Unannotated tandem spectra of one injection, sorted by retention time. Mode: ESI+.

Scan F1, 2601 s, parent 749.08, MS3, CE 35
650.7315(100), 687.1337(82), 717.2448(71), 724.2852(56), 740.2719(24), 696.2686(16), 737.6191(11), 522.2929(9), 648.2025(8), 411.6807(7), 680.3562(7), 720.7081(7), 675.4732(7), 713.3036(6)

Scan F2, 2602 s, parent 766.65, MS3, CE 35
748.8323(100), 724.0089(35), 687.3821(24), 705.4313(16), 719.8831(11), 757.7703(9), 676.8864(7), 717.0241(6), 683.4096(6), 650.7845(4), 654.5312(4), 741.1996(4), 744.2828(3), 750.0432(3)

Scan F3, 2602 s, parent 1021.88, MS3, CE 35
1009.9138(100), 984.2085(57), 851.2313(55), 989.0907(54), 1000.8738(33), 865.4258(29), 966.9246(28), 977.8140(28), 1010.7849(27), 859.5126(26), 903.0476(25), 991.9604(24), 717.9055(21), 998.8743(21)

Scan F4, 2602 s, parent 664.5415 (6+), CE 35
613.6431(100), 749.0224(75), 766.7678(63), 1997.3290(51), 920.5356(44), 724.2296(44), 916.2195(40), 965.5856(37), 599.3896(33), 1920.1566(31), 461.0031(30), 650.7935(29), 1901.5017(28), 1987.3761(28)

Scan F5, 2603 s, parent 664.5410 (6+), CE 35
749.0157(100), 613.6346(95), 599.3694(79), 766.8258(58), 965.3943(54), 724.3266(47), 916.4178(38), 920.5629(35), 650.7568(30), 717.2302(27), 1953.9934(25), 687.4604(23), 1981.3865(20), 460.8808(19)

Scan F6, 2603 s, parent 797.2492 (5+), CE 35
766.6956(100), 748.9153(65), 1021.9800(56), 965.2831(47), 920.5557(43), 998.2958(38), 724.0901(32), 1996.0017(15), 867.2791(14), 916.5655(14), 921.5786(13), 915.9485(12), 717.2149(12), 1956.6141(11)

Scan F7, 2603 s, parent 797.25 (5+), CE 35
766.6395(100), 748.7990(80), 1021.8188(74), 1989.2565(66), 920.5803(51), 965.1609(48), 998.1685(47), 1986.2800(43), 1965.6166(38), 724.0040(35), 916.2090(34), 1941.4379(29), 1992.7004(28), 1953.9128(25)

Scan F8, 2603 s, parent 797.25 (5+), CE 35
766.7435(100), 748.9783(96), 1021.9632(72), 998.3679(55), 965.3376(44), 920.5561(41), 1977.6649(34), 724.2064(27), 916.2402(22), 687.3959(15), 1965.9598(15), 921.5386(15), 1988.1288(13), 867.2880(12)

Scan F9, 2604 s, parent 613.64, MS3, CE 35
599.2962(100), 579.6108(36), 600.4286(11), 550.0944(11), 526.8475(10), 521.0280(7), 583.2595(5), 604.2401(4), 580.5274(3), 582.3892(3)

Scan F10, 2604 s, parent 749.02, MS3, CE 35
724.1631(100), 717.3386(49), 687.6451(40), 650.6597(40), 739.9975(27), 680.4691(21), 709.7709(18), 706.7866(13), 712.9305(12), 697.6203(11), 734.3661(10), 705.3944(9), 726.1200(8), 716.5164(5)

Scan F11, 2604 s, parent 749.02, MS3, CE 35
687.5375(100), 724.1979(68), 717.3668(55), 650.7055(50), 738.5580(36), 736.5119(35), 708.0340(18), 702.0021(18), 680.5132(15), 486.4995(14), 614.5489(12), 513.7699(10), 722.6203(10), 339.4644(6)

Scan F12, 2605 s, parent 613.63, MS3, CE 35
599.2596(100), 579.4968(32), 550.2659(11), 573.9202(8), 580.2172(8), 600.2026(5), 583.4371(4), 517.1165(4), 527.0952(3), 466.4189(3), 423.4208(2), 570.7315(2), 576.1858(2), 394.4124(2)

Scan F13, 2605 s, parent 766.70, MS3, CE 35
748.9139(100), 724.1902(59), 716.9835(22), 738.1768(21), 758.2520(20), 687.5062(14), 668.1894(11), 663.9775(8), 606.5589(8), 749.7033(7), 738.8156(7), 680.2668(7), 755.7078(6), 735.7416(6)

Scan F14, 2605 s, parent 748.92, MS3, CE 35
724.1937(100), 650.5241(79), 717.0790(59), 687.5107(57), 651.3698(26), 674.2690(19), 712.9007(15), 680.5195(10), 701.6072(9), 692.2349(9), 717.6960(9), 614.8039(8), 675.6457(7), 325.9634(6)

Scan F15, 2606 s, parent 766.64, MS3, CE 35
748.9084(100), 724.1878(59), 717.0727(44), 650.5038(36), 687.2118(26), 726.3187(17), 749.7150(16), 741.8033(15), 693.2435(13), 730.3469(10), 654.6693(9), 620.6041(8), 755.4386(7), 267.2575(6)

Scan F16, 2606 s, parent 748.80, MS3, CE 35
687.3763(100), 650.3433(71), 716.8672(68), 717.5402(44), 652.5211(41), 712.7612(23), 690.9276(18), 583.0977(17), 701.7886(14), 722.9003(13), 727.7593(11), 200.6702(9), 680.3448(9), 623.5178(7)

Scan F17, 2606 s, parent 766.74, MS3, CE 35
748.8731(100), 724.0975(51), 687.3906(40), 717.1334(19), 749.6486(15), 650.6497(9), 658.5206(8), 730.0602(7), 742.2175(7), 620.8801(7), 739.8350(7), 737.7441(6), 725.0202(5), 758.0273(4)

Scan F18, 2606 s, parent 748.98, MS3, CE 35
687.4246(100), 650.7385(57), 717.2088(57), 724.2856(28), 737.8671(24), 713.1445(20), 688.2495(19), 733.2979(16), 669.7110(15), 740.0108(13), 712.2877(12), 736.3646(12), 621.2180(11), 721.1125(10)

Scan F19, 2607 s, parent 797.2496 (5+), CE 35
766.7477(100), 749.0212(92), 1022.0345(66), 965.3562(48), 920.5690(40), 998.4584(37), 916.2837(31), 724.1435(26), 1941.3434(24), 921.5269(16), 687.4868(13), 1962.6105(11), 1971.8529(10), 717.2476(10)

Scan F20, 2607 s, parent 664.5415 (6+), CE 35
613.6984(100), 749.0567(99), 766.8439(74), 965.4217(48), 599.4794(46), 724.3775(45), 687.4955(40), 920.5818(38), 916.6491(38), 460.9890(31), 717.2275(23), 1966.0364(21), 1936.3087(21), 867.3336(20)

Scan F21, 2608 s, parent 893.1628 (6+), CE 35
1976.6493(100), 1999.7899(95), 981.7880(86), 850.4644(69), 804.9153(54), 846.7979(53), 843.9246(53), 1970.2047(50), 1981.5223(45), 1966.3212(44), 1995.1581(44), 1942.2478(44), 1979.4436(35), 1938.0775(34)

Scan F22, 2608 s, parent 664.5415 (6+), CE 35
613.4705(100), 748.8015(80), 1994.0836(71), 766.6166(63), 965.2749(51), 920.5447(46), 599.2556(43), 916.0580(41), 724.0053(41), 1980.0614(39), 1917.4441(29), 1977.6659(28), 1943.5868(26), 1994.9288(26)

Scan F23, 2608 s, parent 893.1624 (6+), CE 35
1993.6066(100), 1984.7335(96), 1887.7029(23), 1943.8412(20), 1986.6970(19), 1964.4949(17), 1985.7042(16), 1943.0128(15), 1992.8195(14), 1915.6478(14), 1982.7688(13), 1963.5455(10), 1948.1233(10), 1934.8395(10)

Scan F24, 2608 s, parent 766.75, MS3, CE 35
749.0033(100), 724.1964(44), 742.0513(19), 687.7348(13), 650.9099(11), 705.4208(9), 738.5724(9), 757.5942(8), 717.2714(8), 682.2581(7), 758.2289(6), 709.6945(5), 522.4707(5), 681.0397(5)

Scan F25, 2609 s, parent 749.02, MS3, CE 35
724.2847(100), 687.2963(94), 650.5611(86), 716.9724(75), 620.5099(25), 706.7158(25), 717.6114(24), 720.8121(10), 583.3233(10), 713.1742(8), 680.4750(8), 725.1858(7), 669.8195(6), 702.8613(5)

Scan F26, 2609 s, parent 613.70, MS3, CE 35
599.4564(100), 579.5089(46), 583.6703(20), 520.6268(11), 593.8771(10), 549.9813(6), 601.4648(5), 600.5129(4), 354.4023(4), 581.8055(2)

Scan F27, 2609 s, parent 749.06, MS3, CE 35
724.1597(100), 687.4981(97), 650.5442(93), 717.0136(89), 688.4085(21), 712.9100(16), 714.3268(15), 737.9976(14), 707.7457(10), 729.7024(10), 706.6511(8), 725.1108(7), 642.8947(6), 518.1698(6)

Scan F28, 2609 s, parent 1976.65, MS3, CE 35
1974.0750(100), 1924.6790(98), 1894.1494(70), 1929.9512(52), 1965.5828(48), 1953.5442(42), 1949.4622(37), 1968.8757(32), 1967.2769(30), 1968.2114(30), 1960.5215(28), 1898.5989(27), 1963.4275(26), 1794.5999(26)

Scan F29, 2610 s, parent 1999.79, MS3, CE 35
1965.2361(100), 1996.0432(75), 1973.9124(62), 1969.0852(59), 1907.1240(53), 1954.7361(48), 1993.8020(42), 1940.9390(37), 1984.5476(33), 1980.7026(32), 1971.9658(31), 1990.4309(27), 1983.8567(26), 1972.7429(24)

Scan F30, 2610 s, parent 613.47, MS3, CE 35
579.4666(100), 599.2585(71), 583.5554(15), 520.7934(12), 573.6756(12), 431.8190(8), 577.2946(6), 574.9382(6), 555.0421(4), 604.5192(3)

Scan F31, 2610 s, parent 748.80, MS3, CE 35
723.8871(100), 687.3318(90), 650.9645(86), 717.0991(77), 646.5891(29), 626.0141(27), 717.7172(23), 266.8769(10), 547.7877(7), 465.0743(5), 519.3181(4), 663.0360(3), 589.1885(2), 706.4482(2)

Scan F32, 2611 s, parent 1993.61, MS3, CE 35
1956.9309(100), 1987.2600(85), 1946.1289(85), 1991.3044(49), 1944.9824(48), 1948.9534(46), 1937.5647(42), 1958.2898(42), 1917.3506(40), 1978.8792(38), 1966.5603(32), 1964.1565(30), 1911.6848(29), 1981.8235(26)

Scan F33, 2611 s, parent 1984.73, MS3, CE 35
1965.4978(100), 1978.2854(32), 1975.1750(32), 1955.9993(28), 1912.8909(28), 1949.5588(28), 1979.9817(25), 1915.9036(25), 1946.9929(25), 1884.9243(21), 1982.2393(20), 1848.6716(18), 1964.2559(17), 1956.8997(17)

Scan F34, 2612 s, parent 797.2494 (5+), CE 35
766.7523(100), 749.0413(88), 1021.8707(52), 1997.7551(43), 965.3006(43), 998.3584(43), 920.5263(39), 724.1344(30), 916.2825(27), 1968.7883(20), 1022.6370(17), 687.5241(14), 921.5350(14), 1995.9290(14)

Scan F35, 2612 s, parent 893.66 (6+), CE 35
1974.7782(100), 1968.8353(84), 1919.9064(33), 1998.8951(29), 1996.7316(25), 1964.1383(21), 1991.8588(20), 1938.6218(19), 1947.7350(19), 1987.6801(18), 1977.5912(18), 1986.4025(17), 1997.7836(15), 1983.4991(13)

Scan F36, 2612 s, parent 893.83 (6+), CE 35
1996.1315(100), 1998.9886(72), 846.8178(68), 850.5278(63), 981.9811(59), 805.1191(45), 1958.9338(36), 1906.2428(35), 736.7237(34), 844.0316(33), 1989.8434(30), 1933.5756(29), 1875.1908(25), 966.8707(21)

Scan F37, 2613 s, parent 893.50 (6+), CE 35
1980.9659(100), 1958.8069(37), 1983.8186(35), 1990.3575(32), 1975.5560(29), 1996.6686(28), 1963.6351(28), 1967.6140(27), 1995.2882(25), 1987.6991(22), 1930.5719(21), 1979.2550(21), 1890.4816(20), 1927.2289(20)

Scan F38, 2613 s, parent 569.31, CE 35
454.2584(100), 244.1435(10), 226.1132(9), 227.0750(8), 503.5875(6), 326.1692(4), 552.3776(3)

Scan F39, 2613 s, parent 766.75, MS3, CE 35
748.9288(100), 724.1765(96), 687.4546(31), 758.0480(29), 730.2245(23), 650.5906(19), 554.1364(12), 693.8688(11), 621.2339(11), 752.3188(11), 743.5119(10), 717.4481(10), 729.0925(9), 549.8105(7)

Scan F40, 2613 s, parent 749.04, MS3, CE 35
687.5737(100), 724.1359(96), 717.1276(85), 650.6052(46), 735.4366(37), 714.1622(26), 724.7600(26), 691.0110(21), 720.8149(16), 675.9428(16), 519.6071(15), 664.7546(13), 550.1013(12), 659.7405(12)

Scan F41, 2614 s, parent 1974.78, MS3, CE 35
1925.9863(100), 1919.1047(77), 1874.8457(76), 1914.3245(41), 1963.6284(36), 1959.5281(35), 1952.8416(34), 1948.2441(32), 1972.8079(31), 1966.9353(28), 1908.5466(22), 1933.5010(22), 1930.3958(20), 1915.9814(18)

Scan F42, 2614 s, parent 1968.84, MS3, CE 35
1947.2612(100), 1915.7844(55), 1960.4043(34), 1872.5144(25), 1958.0808(23), 1861.2913(19), 1944.0386(19), 1910.5469(16), 1948.3120(15), 1953.5801(14), 1963.6941(10), 1955.4619(10), 1921.4253(8), 1883.0808(8)

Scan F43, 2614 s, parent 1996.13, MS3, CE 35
1951.7083(100), 1975.0510(82), 1938.7217(68), 1950.0588(61), 1959.8599(56), 1976.6096(53), 1896.8069(52), 1980.9309(44), 1928.1262(38), 1994.1904(30), 1905.5369(28), 1991.2693(23), 1967.3298(22), 1965.3984(21)

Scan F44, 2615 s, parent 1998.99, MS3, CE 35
1919.2590(100), 1962.5171(99), 1993.3845(98), 1927.1494(65), 1967.1155(43), 1976.0449(42), 1946.1826(39), 1985.6323(36), 1900.7417(35), 1894.9563(28), 1978.4397(25), 1890.2607(21), 1954.4402(20), 1980.0286(20)

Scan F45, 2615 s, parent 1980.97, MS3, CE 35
1974.1099(100), 1964.8103(92), 1941.5803(50), 1970.4167(34), 1978.7544(29), 1955.1907(26), 1953.5408(21), 1896.3977(20), 1968.1357(16), 1958.4333(16), 1928.7253(15), 1959.4124(12), 1974.9658(12), 1952.0317(12)

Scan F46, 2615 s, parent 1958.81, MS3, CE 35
1952.7629(100), 1910.6421(59), 1951.3293(30), 1938.5842(27), 1924.7207(21), 1890.8582(17), 1905.7129(15), 1880.2461(15), 1842.8054(14), 1911.8098(13), 1943.7700(10), 1941.3008(10), 1913.5378(10), 1916.3694(10)

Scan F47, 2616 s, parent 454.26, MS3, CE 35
326.0992(100), 298.2842(35), 185.1170(20), 426.2784(19), 437.3820(16), 279.9641(12), 343.2599(10), 297.1472(9), 158.0592(6), 309.1314(5), 411.3270(4), 436.5907(3), 242.1547(3), 196.1285(3)

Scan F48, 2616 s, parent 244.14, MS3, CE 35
227.0260(100), 226.0559(99)

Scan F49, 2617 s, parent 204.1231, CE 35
185.9217(100), 157.9925(44)

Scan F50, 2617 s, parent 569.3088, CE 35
454.2371(100), 244.1330(8), 226.1272(8), 227.1437(7), 326.0576(6), 552.3005(3), 395.2384(3), 503.4118(2)

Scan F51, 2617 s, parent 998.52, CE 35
982.0171(100), 647.7505(87), 922.0835(72), 977.1687(56), 914.7374(55), 960.2606(55), 898.5046(54), 979.3416(52), 987.0984(49), 984.7681(48), 967.7175(46), 980.5906(44), 884.8276(43), 929.5004(41)

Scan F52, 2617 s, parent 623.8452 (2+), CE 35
541.3624(100), 532.5294(87), 322.2438(37), 1063.6371(29), 794.4955(29), 662.5645(24), 908.4363(23), 905.6284(22), 509.8401(21), 907.3000(20), 435.4032(19), 606.3911(19), 1018.6663(19), 791.6395(16)

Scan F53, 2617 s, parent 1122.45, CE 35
1035.1543(100), 1094.9467(98), 1093.6176(93), 1034.3002(88), 958.5553(74), 959.8562(58), 722.2061(54), 688.6419(52), 1009.6018(51), 1046.2534(50), 1079.0637(45), 486.1563(35), 521.4810(30), 970.2129(30)

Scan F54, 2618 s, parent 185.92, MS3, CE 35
158.0096(100)

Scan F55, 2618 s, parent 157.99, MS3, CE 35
85.8576(100), 101.8381(66), 89.9837(7), 73.7190(6)

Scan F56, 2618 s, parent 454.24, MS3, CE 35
326.1665(100), 298.2180(35), 437.2431(23), 426.3027(21), 185.0950(16), 297.2587(11), 279.9109(11), 343.2055(9), 309.1743(6), 157.9789(6), 196.0187(6), 436.3771(4), 411.2764(3), 252.2814(2)

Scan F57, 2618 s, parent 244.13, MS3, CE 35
227.0820(100), 226.1846(43)

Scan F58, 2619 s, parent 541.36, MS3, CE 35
523.9373(100), 532.5868(79), 527.3486(69), 491.9652(37), 484.8282(35), 518.8225(28), 418.9277(23), 270.0884(17), 427.5037(17), 476.8212(15), 471.0372(14), 505.1037(13), 497.2704(11), 475.9827(9)

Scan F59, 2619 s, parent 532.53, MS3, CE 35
497.2088(100), 476.2070(80), 523.7386(64), 410.3329(52), 427.4811(47), 270.3257(44), 438.2622(37), 480.4721(31), 357.3531(31), 510.5095(30), 518.2601(28), 371.4664(25), 418.5873(23), 459.2000(20)

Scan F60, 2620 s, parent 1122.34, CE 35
958.6886(100), 1086.9871(76), 1026.6436(67), 1035.1812(66), 747.7563(57), 1057.3052(51), 1007.5061(44), 700.4022(41), 847.4629(35), 780.3102(34), 699.4813(33), 1082.3517(29), 891.3171(27), 861.3695(23)

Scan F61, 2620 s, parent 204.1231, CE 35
185.9063(100), 158.0777(43)

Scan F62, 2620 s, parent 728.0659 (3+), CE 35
935.8696(100), 624.3666(54), 857.8000(32), 1009.4770(26), 801.1998(21), 673.3792(19), 687.6259(15), 936.7246(12), 469.3666(10), 565.8487(10), 582.4720(9), 809.7844(8), 623.1267(8), 566.5563(7)

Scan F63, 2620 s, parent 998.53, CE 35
982.1365(100), 916.4742(54), 850.4729(40), 966.2107(39), 883.8669(29), 891.4475(27), 647.1647(25), 873.7423(23), 775.6344(23), 816.1046(21), 844.3809(21), 868.9177(21), 788.1061(19), 661.1731(19)

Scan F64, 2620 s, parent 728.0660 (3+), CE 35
935.8083(100), 624.2184(54), 857.7416(40), 1994.4425(31), 565.9382(19), 673.4350(17), 1009.1866(16), 800.9638(15), 687.6129(11), 469.3229(10), 1009.8584(10), 801.5791(9), 582.4614(9), 1989.8054(9)

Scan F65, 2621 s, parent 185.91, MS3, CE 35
158.0182(100)

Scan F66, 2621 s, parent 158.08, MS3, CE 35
85.9633(100), 101.8047(67), 90.0027(7), 73.6745(5)

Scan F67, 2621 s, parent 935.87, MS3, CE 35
918.3152(100), 871.6151(78), 879.2831(41), 926.8641(40), 913.0925(30), 921.6816(26), 919.3329(24), 786.6096(18), 913.9343(14), 909.7955(13), 842.0942(11), 886.0883(10), 863.9733(10), 720.3701(8)

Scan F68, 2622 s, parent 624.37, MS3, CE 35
566.0821(100), 510.1016(63), 509.4207(58), 564.3607(47), 613.0884(46), 609.0927(42), 500.6083(32), 615.0063(23), 585.6856(17), 607.2111(17), 497.5008(15), 468.9916(14), 459.9531(13), 543.3859(13)

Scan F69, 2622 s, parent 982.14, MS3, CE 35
850.2413(100), 601.5040(61), 978.3575(49), 880.6908(45)

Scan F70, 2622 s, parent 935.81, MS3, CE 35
918.4042(100), 871.9032(74), 921.8511(65), 927.0452(42), 879.2703(19), 863.2122(15), 786.8345(15), 886.5865(12), 793.9216(11), 850.4092(11), 913.2693(11), 914.7184(10), 870.0234(10), 865.3102(8)

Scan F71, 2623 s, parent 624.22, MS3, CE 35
565.9064(100), 509.5328(99), 566.6317(60), 615.0663(42), 612.5236(32), 495.9186(26), 547.2319(25), 551.9728(23), 564.4964(15), 571.5674(14), 497.3793(13), 608.8644(10), 581.2326(9), 395.3647(9)

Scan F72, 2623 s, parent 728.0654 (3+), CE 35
936.0098(100), 624.3122(47), 857.8200(36), 1009.4072(20), 801.2369(20), 673.2147(15), 566.1033(14), 469.4052(12), 687.6589(10), 1984.2791(8), 809.8000(8), 1944.1686(7), 509.5798(7), 1830.2634(7)

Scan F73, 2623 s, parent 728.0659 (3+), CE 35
935.6395(100), 624.2377(83), 936.2515(62), 857.7326(55), 801.1674(36), 566.0157(33), 1009.3670(31), 673.3069(30), 1990.6613(22), 687.6534(21), 469.3647(21), 1992.6254(20), 582.4217(14), 618.6522(13)

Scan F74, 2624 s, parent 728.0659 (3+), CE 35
936.3602(100), 624.4859(99), 935.6760(66), 857.8984(60), 1996.0328(34), 1979.3102(31), 1009.4092(29), 673.4755(28), 801.7403(23), 565.9012(19), 469.3796(18), 509.5505(16), 687.6541(16), 800.9310(16)

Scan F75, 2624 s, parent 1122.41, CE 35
958.7219(100), 1086.6532(54), 888.1002(36), 1059.0178(33), 989.5251(30), 884.6274(26), 886.7809(25), 1093.8828(25), 1023.9379(20), 1025.6689(18), 975.4366(18), 921.9324(17), 1099.7000(17), 1033.3557(15)

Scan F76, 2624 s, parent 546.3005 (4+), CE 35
534.6310(100), 744.7251(72), 582.4690(52), 557.2597(38), 469.3658(25), 624.3459(25), 566.5262(24), 1987.4752(24), 496.8796(21), 687.6733(17), 801.3173(14), 623.1259(12), 583.5021(12), 1971.8636(12)

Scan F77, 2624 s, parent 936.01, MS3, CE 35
871.7668(100), 918.8498(89), 918.1339(77), 926.9202(67), 921.5698(42), 857.6290(25), 879.3094(25), 922.3174(25), 833.3907(22), 786.8128(18), 880.2168(17), 910.5616(17), 824.0603(16), 913.9886(15)

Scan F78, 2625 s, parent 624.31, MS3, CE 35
566.0888(100), 509.4199(83), 612.5670(38), 609.3662(23), 510.0947(22), 386.9917(22), 495.6483(20), 567.0707(18), 580.5552(18), 604.3474(16), 547.5560(15), 497.3539(14), 542.6582(14), 395.4169(13)

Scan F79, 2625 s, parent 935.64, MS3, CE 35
918.7574(100), 918.0577(67), 871.4057(51), 926.9295(48), 921.8167(47), 879.2055(42), 862.8891(32), 872.3641(31), 842.3394(26), 786.7701(24), 913.0507(24), 857.6002(22), 833.4599(20), 909.5660(16)

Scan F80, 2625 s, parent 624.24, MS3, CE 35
565.9262(100), 509.5253(65), 460.2081(35), 615.0405(23), 609.1046(20), 552.0353(17), 566.6758(16), 612.4993(15), 564.3194(14), 417.3903(13), 500.7429(13), 442.3867(13), 376.3172(12), 547.6231(12)

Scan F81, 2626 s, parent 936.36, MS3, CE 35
918.5562(100), 927.0373(96), 919.2147(48), 922.2662(46), 879.0535(31), 871.6120(25), 872.2630(23), 842.6064(22), 921.4227(20), 879.8132(13), 910.5650(13), 762.5404(12), 699.7987(11), 848.7580(11)

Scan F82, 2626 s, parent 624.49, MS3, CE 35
509.5424(100), 565.8402(98), 614.8668(56), 564.3450(42), 566.6907(39), 612.8482(33), 567.7200(32), 459.9454(27), 609.2706(21), 613.6231(20), 557.2062(19), 606.0770(19), 495.6778(17), 497.5072(15)

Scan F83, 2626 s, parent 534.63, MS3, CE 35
519.4880(100), 523.0240(95), 496.7604(47), 459.8803(39), 510.0326(32), 452.7208(23), 501.4772(19), 395.3533(18), 463.7569(18), 471.0798(17), 485.4705(15), 502.3094(14), 454.3134(12), 451.3904(12)

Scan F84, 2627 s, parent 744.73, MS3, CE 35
736.0094(100), 727.2062(73), 718.9894(34), 678.9808(24), 623.2370(23), 727.9598(23), 547.6086(17), 736.8421(15), 721.5547(14), 471.4304(13), 564.4348(12), 714.2055(12), 622.4297(11), 376.0474(11)

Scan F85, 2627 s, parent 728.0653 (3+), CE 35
935.9035(100), 624.3078(54), 857.7926(39), 1009.3779(27), 673.4034(25), 1980.5189(19), 566.0545(18), 801.0406(13), 1996.0824(13), 469.3459(11), 801.8115(9), 809.8110(9), 623.1961(9), 1997.3264(9)

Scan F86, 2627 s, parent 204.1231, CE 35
185.9667(100), 157.9978(45)

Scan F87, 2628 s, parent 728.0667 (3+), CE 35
935.8383(100), 624.2596(53), 1990.7921(50), 857.5384(30), 1009.4014(28), 566.0151(26), 801.2227(21), 1998.8923(20), 673.2986(16), 1968.2302(14), 809.8675(14), 509.6857(13), 469.3484(13), 858.1945(12)

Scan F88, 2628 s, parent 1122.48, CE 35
923.1379(100), 990.2151(64), 958.3209(61), 1100.3955(41), 890.3926(36), 1111.0524(35), 1008.0765(33), 1093.9116(31), 1065.7522(29), 963.9590(27), 878.0549(19), 797.6577(16), 499.4712(14), 837.7185(14)

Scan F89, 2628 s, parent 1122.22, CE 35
1035.0005(100), 798.9989(66), 1093.8547(63), 958.6147(48), 1093.2446(44), 1058.2467(44), 1105.0488(40), 848.0542(40), 890.1349(40), 1034.3435(39), 565.3932(37), 883.5760(36), 789.5747(34), 857.5854(34)

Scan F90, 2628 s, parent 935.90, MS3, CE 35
918.1978(100), 872.0317(43), 926.8099(42), 870.9844(38), 919.0341(36), 921.6871(36), 879.5206(33), 913.2665(25), 922.2954(23), 914.4389(18), 927.8554(17), 910.4583(14), 787.7701(11), 800.8267(11)

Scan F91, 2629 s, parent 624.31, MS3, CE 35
565.9163(100), 509.5026(42), 612.7003(39), 557.7545(27), 497.5353(19), 614.8719(17), 586.7912(17), 564.4122(17), 607.2177(16), 453.8848(15), 495.2397(14), 501.0789(14), 566.8705(12), 591.7191(10)

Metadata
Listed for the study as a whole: food metagenome, blank sample
Acquired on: LTQ-FT (Thermo Fisher Scientific)
Sample: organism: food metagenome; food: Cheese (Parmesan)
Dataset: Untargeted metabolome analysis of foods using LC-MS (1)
